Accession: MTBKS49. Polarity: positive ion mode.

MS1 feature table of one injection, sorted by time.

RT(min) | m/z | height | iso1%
15.82 | 755.537 | 5.5e1 | -
15.82 | 391.284 | 5.2e1 | -
15.82 | 771.514 | 4.5e1 | -
15.82 | 728.523 | 4.5e1 | -
15.83 | 571.472 | 1.5e2 | -
15.83 | 824.564 | 1.2e2 | 49
15.83 | 643.259 | 6.1e1 | 41
15.83 | 845.505 | 5.0e1 | -
15.83 | 826.541 | 4.6e1 | -
15.84 | 618.434 | 5.3e1 | -
15.85 | 618.423 | 7.7e1 | -
15.85 | 791.528 | 5.9e1 | -
15.85 | 363.251 | 4.5e1 | -
15.86 | 738.546 | 1.6e2 | 45
15.86 | 827.509 | 1.3e2 | 49
15.86 | 583.438 | 1.2e2 | 49
15.86 | 589.483 | 7.1e1 | 38
15.86 | 683.434 | 4.8e1 | -
15.86 | 754.529 | 8.4e1 | -
15.86 | 763.486 | 7.7e1 | -
15.86 | 555.527 | 6.8e1 | -
15.86 | 625.458 | 4.5e1 | -
15.87 | 832.510 | 5.3e1 | -
15.87 | 762.456 | 4.4e1 | -
15.88 | 106.908 | 9.9e1 | -
15.89 | 554.520 | 1.4e2 | -
15.89 | 573.486 | 8.1e1 | -
15.90 | 782.527 | 1.1e2 | 61
15.90 | 655.289 | 1.0e2 | -
15.90 | 822.551 | 7.6e1 | -
15.90 | 730.455 | 6.3e1 | -
15.91 | 756.526 | 1.1e2 | -
15.91 | 693.379 | 8.2e1 | -
15.91 | 787.476 | 1.8e2 | 59
15.91 | 653.268 | 9.7e1 | 62
15.91 | 821.477 | 7.8e1 | -
15.91 | 656.283 | 5.8e1 | -
15.91 | 703.432 | 4.3e1 | -
15.92 | 669.269 | 1.4e2 | 55
15.92 | 723.381 | 8.0e1 | -
15.92 | 567.414 | 7.9e1 | 53
15.92 | 899.447 | 5.2e1 | -
15.92 | 527.380 | 4.4e1 | -
15.93 | 567.405 | 8.5e1 | 49
15.93 | 803.466 | 7.0e1 | 57
15.93 | 505.358 | 6.8e1 | -
15.93 | 636.267 | 6.7e1 | -
15.93 | 593.477 | 5.9e1 | 56
15.93 | 352.322 | 5.7e1 | -
15.93 | 689.443 | 5.2e1 | -
15.93 | 702.456 | 4.5e1 | -
15.94 | 755.515 | 1.7e2 | -
15.94 | 933.652 | 1.4e2 | -
15.94 | 631.401 | 9.5e1 | -
15.94 | 897.450 | 5.7e1 | -
15.94 | 647.404 | 5.5e1 | -
15.95 | 695.402 | 7.1e1 | -
15.95 | 730.472 | 6.5e1 | -
15.95 | 685.270 | 6.1e1 | -
15.95 | 291.199 | 4.6e1 | -
15.96 | 601.427 | 2.1e2 | 28
15.96 | 435.290 | 1.5e2 | 32
15.96 | 649.414 | 1.4e2 | 58
15.96 | 655.282 | 1.4e2 | 55
15.96 | 665.406 | 9.5e1 | 44
15.96 | 632.413 | 7.8e1 | -
15.96 | 335.257 | 6.9e1 | -
15.96 | 598.503 | 6.6e1 | -
15.96 | 289.179 | 5.1e1 | -
15.96 | 662.420 | 4.6e1 | -
15.96 | 343.224 | 4.5e1 | -
15.97 | 615.411 | 1.9e2 | -
15.97 | 633.422 | 1.8e2 | 45
15.97 | 383.259 | 1.6e2 | -
15.97 | 451.286 | 1.5e2 | 38
15.97 | 616.419 | 1.2e2 | -
15.97 | 316.204 | 9.7e1 | -
15.97 | 381.243 | 9.2e1 | -
15.97 | 634.423 | 8.5e1 | -
15.97 | 467.285 | 8.0e1 | 41
15.97 | 694.387 | 6.1e1 | -
15.97 | 569.421 | 5.4e1 | -
15.97 | 667.442 | 5.2e1 | -
15.97 | 237.151 | 5.2e1 | -
15.97 | 384.269 | 4.5e1 | -
15.97 | 317.211 | 1.7e2 | 23
15.97 | 671.281 | 1.1e2 | -
15.97 | 573.491 | 9.5e1 | 48
15.97 | 667.286 | 8.5e1 | -
15.97 | 661.250 | 8.5e1 | 55
15.97 | 315.196 | 7.1e1 | -
15.97 | 343.229 | 6.3e1 | -
15.97 | 313.271 | 5.8e1 | -
15.97 | 727.393 | 5.4e1 | -
15.97 | 689.275 | 5.1e1 | -
15.97 | 743.393 | 4.8e1 | -
15.97 | 479.281 | 4.5e1 | -
15.98 | 711.380 | 7.8e1 | -
15.98 | 661.414 | 6.0e1 | -
15.98 | 689.294 | 5.5e1 | -
15.99 | 707.467 | 7.2e1 | -
15.99 | 687.267 | 5.7e1 | -
15.99 | 335.263 | 5.2e1 | -
15.99 | 663.389 | 4.9e1 | -
15.99 | 1088.639 | 4.4e1 | -
16.00 | 953.571 | 1.2e2 | 58
16.00 | 730.456 | 5.0e1 | -
16.02 | 707.346 | 7.2e1 | 59
16.02 | 787.491 | 7.1e1 | -
16.02 | 337.277 | 7.8e1 | -
16.02 | 593.279 | 7.0e1 | 43
16.02 | 598.494 | 6.9e1 | -
16.02 | 871.512 | 4.3e1 | -
16.03 | 827.481 | 1.1e2 | -
16.03 | 627.465 | 1.0e2 | -
16.03 | 426.395 | 7.7e1 | 34
16.03 | 313.275 | 7.5e1 | -
16.03 | 786.471 | 5.4e1 | -
16.03 | 665.395 | 5.3e1 | -
16.03 | 625.927 | 4.9e1 | -
16.03 | 427.386 | 4.3e1 | -
16.04 | 806.551 | 1.1e2 | 63
16.04 | 789.525 | 8.4e1 | -
16.05 | 785.470 | 6.0e1 | -
16.05 | 730.472 | 4.8e1 | -
16.05 | 790.517 | 4.4e1 | -
16.05 | 631.410 | 4.4e1 | -
16.06 | 745.424 | 7.1e1 | -
16.06 | 583.415 | 6.6e1 | -
16.06 | 828.493 | 5.2e1 | -
16.07 | 603.915 | 4.8e1 | 94
16.07 | 606.388 | 4.3e1 | -
16.07 | 391.281 | 4.3e1 | -
16.08 | 731.474 | 8.9e1 | -
16.08 | 813.504 | 6.3e1 | -
16.08 | 754.545 | 5.3e1 | -
16.08 | 471.254 | 6.6e1 | -
16.08 | 678.381 | 5.6e1 | -
16.08 | 572.459 | 4.3e1 | -
16.09 | 601.432 | 1.1e2 | -
16.09 | 311.260 | 9.9e1 | -
16.09 | 583.426 | 7.7e1 | -
16.09 | 707.462 | 7.1e1 | -
16.09 | 471.248 | 6.3e1 | -
16.09 | 649.421 | 5.7e1 | -
16.10 | 405.245 | 9.9e1 | 21
16.10 | 615.409 | 7.8e1 | -
16.10 | 579.425 | 6.4e1 | -
16.10 | 581.902 | 6.3e1 | 85
16.11 | 383.366 | 7.2e1 | -
16.11 | 229.142 | 4.9e1 | -
16.12 | 721.440 | 5.6e1 | -
16.12 | 747.443 | 5.2e1 | -
16.13 | 405.240 | 7.8e1 | -
16.13 | 489.355 | 5.5e1 | -
16.13 | 727.504 | 5.0e1 | -
16.13 | 710.381 | 1.0e2 | -
16.13 | 559.887 | 8.9e1 | 25
16.13 | 102.076 | 6.1e1 | -
16.13 | 598.500 | 5.6e1 | -
16.13 | 730.461 | 4.8e1 | -
16.14 | 724.495 | 7.7e1 | -
16.15 | 108.908 | 9.0e1 | -
16.15 | 337.273 | 6.1e1 | -
16.15 | 142.100 | 4.4e1 | -
16.16 | 336.326 | 1.4e2 | -
16.16 | 653.300 | 1.3e2 | -
16.16 | 557.407 | 8.2e1 | 59
16.16 | 549.285 | 6.6e1 | -
16.16 | 435.288 | 6.6e1 | -
16.16 | 618.422 | 6.4e1 | -
16.16 | 562.367 | 6.4e1 | 46
16.16 | 383.259 | 6.0e1 | -
16.16 | 560.389 | 5.8e1 | 39
16.16 | 426.383 | 4.3e1 | -
16.17 | 600.423 | 1.4e2 | -
16.17 | 409.384 | 1.2e2 | -
16.17 | 317.210 | 7.6e1 | -
16.17 | 714.473 | 5.1e1 | -
16.17 | 674.454 | 5.0e1 | -
16.17 | 616.416 | 4.7e1 | -
16.17 | 407.365 | 4.7e1 | -
16.17 | 315.199 | 4.6e1 | -
16.17 | 672.429 | 4.5e1 | -
16.18 | 601.426 | 1.4e2 | 47
16.18 | 599.417 | 1.3e2 | -
16.18 | 731.467 | 8.9e1 | -
16.18 | 351.252 | 7.3e1 | -
16.18 | 425.380 | 7.2e1 | -
16.18 | 567.425 | 6.8e1 | -
16.18 | 540.351 | 4.8e1 | 61
16.19 | 780.561 | 2.0e2 | 46
16.19 | 537.872 | 9.6e1 | 59
16.19 | 583.418 | 9.5e1 | -
16.19 | 1057.736 | 5.8e1 | 52
16.19 | 144.984 | 5.0e1 | -
16.19 | 570.510 | 1.6e2 | -
16.19 | 581.400 | 5.0e1 | -
16.19 | 674.440 | 4.8e1 | -
16.19 | 705.428 | 4.4e1 | -
16.20 | 535.394 | 8.6e1 | 64
16.20 | 727.389 | 5.3e1 | -
16.20 | 529.385 | 5.2e1 | -
16.21 | 694.378 | 1.6e2 | -
16.21 | 1013.714 | 7.3e1 | 53
16.22 | 433.333 | 1.2e2 | -
16.22 | 738.561 | 8.1e1 | -
16.22 | 598.490 | 4.5e1 | -
16.23 | 554.520 | 1.1e2 | 44
16.23 | 583.438 | 1.1e2 | -
16.23 | 515.859 | 9.8e1 | 61
16.23 | 513.387 | 9.7e1 | 50
16.23 | 102.129 | 8.8e1 | -
16.23 | 754.529 | 7.6e1 | 58
16.23 | 413.377 | 7.4e1 | -
16.24 | 969.686 | 9.7e1 | 52
16.24 | 491.371 | 7.7e1 | -
16.24 | 1008.757 | 6.2e1 | 62
16.24 | 102.074 | 4.6e1 | -
16.25 | 969.675 | 8.7e1 | 66
16.25 | 920.693 | 6.1e1 | 57
16.25 | 965.730 | 5.8e1 | -
16.25 | 1013.700 | 5.6e1 | -
16.26 | 595.261 | 1.1e2 | -
16.26 | 581.252 | 5.2e1 | -
16.27 | 702.296 | 1.1e2 | -
16.27 | 1261.574 | 1.1e2 | -
16.27 | 626.297 | 7.2e1 | -
16.27 | 1251.549 | 7.2e1 | -
16.28 | 1229.577 | 1.9e2 | -
16.28 | 925.650 | 1.1e2 | 53
16.28 | 704.293 | 5.8e1 | -
16.28 | 1243.564 | 5.1e1 | -
16.28 | 1321.512 | 4.3e1 | -
16.29 | 1212.576 | 2.0e2 | -
16.29 | 612.557 | 1.9e2 | -
16.29 | 688.291 | 1.1e2 | -
16.29 | 691.300 | 9.8e1 | 59
16.29 | 707.296 | 7.9e1 | -
16.29 | 389.137 | 7.7e1 | -
16.29 | 718.295 | 6.1e1 | -
16.29 | 749.174 | 6.0e1 | -
16.29 | 715.195 | 5.8e1 | -
16.29 | 1277.569 | 4.7e1 | 83
16.30 | 683.285 | 2.1e2 | -
16.30 | 613.259 | 2.0e2 | 44
16.30 | 610.887 | 1.7e2 | -
16.30 | 681.314 | 1.5e2 | -
16.30 | 728.298 | 1.3e2 | -
16.30 | 1279.575 | 1.0e2 | -
16.30 | 1227.568 | 9.8e1 | 96
16.30 | 659.280 | 9.6e1 | 47
16.30 | 612.966 | 9.1e1 | 120
16.30 | 729.291 | 9.0e1 | -
16.30 | 751.175 | 8.5e1 | 41
16.30 | 733.281 | 6.3e1 | -
16.30 | 941.629 | 4.6e1 | -
16.30 | 739.289 | 4.6e1 | -
16.30 | 735.285 | 4.6e1 | -
16.30 | 615.453 | 4.5e1 | -
16.30 | 1321.493 | 4.4e1 | -
16.30 | 680.315 | 2.0e2 | -
16.30 | 685.295 | 1.9e2 | 41
16.30 | 682.324 | 1.6e2 | -
16.30 | 1245.580 | 1.6e2 | 76
16.30 | 698.326 | 1.5e2 | -
16.30 | 679.303 | 1.4e2 | -
16.30 | 711.296 | 1.3e2 | -
16.30 | 741.288 | 1.2e2 | 64
16.30 | 1262.576 | 1.0e2 | 81
16.30 | 605.476 | 8.7e1 | -
16.30 | 744.300 | 7.9e1 | -
16.30 | 715.306 | 7.6e1 | -
16.30 | 627.292 | 6.5e1 | -
16.30 | 1820.864 | 5.2e1 | -
16.30 | 751.308 | 4.4e1 | -
16.31 | 680.320 | 2.0e2 | -
16.31 | 662.306 | 1.7e2 | 61
16.31 | 1230.580 | 1.4e2 | -
16.31 | 650.308 | 7.3e1 | -
16.31 | 745.286 | 5.5e1 | -
16.32 | 666.328 | 1.9e2 | -
16.32 | 710.301 | 1.6e2 | -
16.32 | 714.312 | 1.5e2 | -
16.32 | 699.304 | 1.4e2 | -
16.32 | 721.285 | 7.9e1 | 52
16.32 | 730.311 | 6.4e1 | -
16.32 | 1211.564 | 6.1e1 | -
16.32 | 724.304 | 5.7e1 | -
16.32 | 1244.561 | 5.6e1 | -
16.32 | 283.149 | 4.4e1 | -
16.33 | 678.298 | 2.1e2 | -
16.33 | 675.299 | 1.3e2 | 34
16.33 | 881.625 | 1.3e2 | 55
16.33 | 727.290 | 5.9e1 | -
16.33 | 735.299 | 5.0e1 | -
16.33 | 746.293 | 4.3e1 | -
16.34 | 684.291 | 1.3e2 | -
16.34 | 897.601 | 6.5e1 | 48
16.34 | 1231.581 | 6.5e1 | -
16.34 | 708.300 | 5.6e1 | -
16.34 | 716.219 | 4.3e1 | -
16.35 | 705.288 | 2.2e2 | 45
16.35 | 687.283 | 1.9e2 | -
16.35 | 703.288 | 1.0e2 | 59
16.35 | 626.291 | 8.0e1 | -
16.35 | 257.129 | 7.3e1 | -
16.35 | 723.299 | 6.1e1 | -
16.35 | 581.241 | 5.8e1 | -
16.35 | 722.280 | 4.9e1 | -
16.35 | 320.145 | 4.8e1 | -
16.35 | 607.679 | 4.4e1 | -
16.35 | 853.575 | 8.6e1 | -
16.35 | 920.703 | 4.6e1 | -
16.36 | 837.601 | 1.4e2 | 45
16.36 | 614.246 | 5.1e1 | -
16.36 | 1211.576 | 4.9e1 | -
16.37 | 876.673 | 1.5e2 | 48
16.37 | 947.525 | 1.3e2 | 62
16.37 | 717.571 | 5.0e1 | -
16.37 | 611.920 | 4.8e1 | -
16.38 | 905.495 | 5.7e1 | -
16.38 | 604.265 | 4.6e1 | -
16.39 | 900.537 | 7.3e1 | -
16.39 | 567.442 | 6.5e1 | -
16.40 | 554.515 | 8.4e1 | -
16.40 | 335.260 | 6.4e1 | -
16.40 | 501.361 | 5.5e1 | -
16.40 | 307.231 | 5.3e1 | -
16.40 | 934.566 | 4.6e1 | -
16.41 | 793.573 | 1.3e2 | 55
16.41 | 809.549 | 6.8e1 | -
16.41 | 103.959 | 4.9e1 | -
16.41 | 541.400 | 4.7e1 | -
16.41 | 716.576 | 1.6e2 | 45
16.41 | 629.281 | 1.5e2 | -
16.41 | 609.886 | 9.9e1 | -
16.41 | 780.562 | 9.2e1 | -
16.43 | 749.542 | 1.4e2 | 40
16.43 | 765.511 | 6.1e1 | 55
16.43 | 707.473 | 6.0e1 | -
16.43 | 665.286 | 4.3e1 | -
16.44 | 108.907 | 1.1e2 | -
16.44 | 597.495 | 6.5e1 | -
16.44 | 263.240 | 6.3e1 | -
16.45 | 295.263 | 1.3e2 | -
16.45 | 106.908 | 9.2e1 | -
16.45 | 595.474 | 5.5e1 | -
16.45 | 724.503 | 4.6e1 | -
16.46 | 721.492 | 6.3e1 | 47
16.46 | 706.532 | 4.6e1 | -
16.46 | 705.520 | 1.1e2 | 45
16.48 | 623.290 | 1.8e2 | -
16.48 | 808.565 | 6.7e1 | -
16.49 | 144.984 | 5.2e1 | -
16.52 | 661.494 | 8.7e1 | 46
16.52 | 617.466 | 7.2e1 | -
16.52 | 578.258 | 5.1e1 | -
16.52 | 677.458 | 4.8e1 | -
16.56 | 762.529 | 5.6e1 | 40
16.56 | 573.451 | 5.1e1 | -
16.56 | 583.436 | 5.0e1 | -
16.57 | 568.483 | 2.1e2 | 42
16.58 | 653.297 | 1.0e2 | -
16.58 | 652.297 | 6.4e1 | -
16.59 | 529.405 | 8.5e1 | 49
16.59 | 435.152 | 5.6e1 | 25
16.60 | 525.458 | 4.9e1 | -
16.61 | 485.388 | 8.6e1 | -
16.61 | 429.376 | 5.8e1 | -
16.62 | 480.430 | 9.9e1 | -
16.62 | 441.357 | 5.5e1 | -
16.64 | 377.219 | 1.2e2 | 22
16.64 | 622.279 | 5.3e1 | -
16.65 | 750.524 | 1.2e2 | -
16.66 | 279.160 | 1.7e2 | 20
16.66 | 571.441 | 1.1e2 | 41
16.66 | 261.149 | 4.3e1 | -
16.67 | 167.034 | 1.1e2 | -
16.69 | 259.188 | 7.2e1 | -
16.71 | 637.295 | 6.1e1 | 52
16.73 | 431.353 | 6.3e1 | 32
16.75 | 934.654 | 4.5e1 | 50
16.81 | 445.365 | 4.9e1 | -
16.83 | 639.288 | 6.4e1 | 44
16.84 | 401.340 | 4.7e1 | 39
16.85 | 691.356 | 1.0e2 | -
16.87 | 609.296 | 9.2e1 | -
16.87 | 738.525 | 8.6e1 | 44
16.88 | 621.271 | 6.6e1 | -
16.88 | 559.438 | 6.1e1 | 41
16.90 | 379.288 | 4.7e1 | -
16.91 | 589.490 | 6.6e1 | -
16.92 | 610.190 | 1.1e2 | -
16.92 | 612.186 | 5.5e1 | -
16.93 | 738.486 | 2.2e2 | -
16.94 | 698.453 | 1.3e2 | -
16.94 | 703.430 | 6.3e1 | -
16.94 | 760.459 | 6.0e1 | -
16.94 | 502.364 | 5.3e1 | -
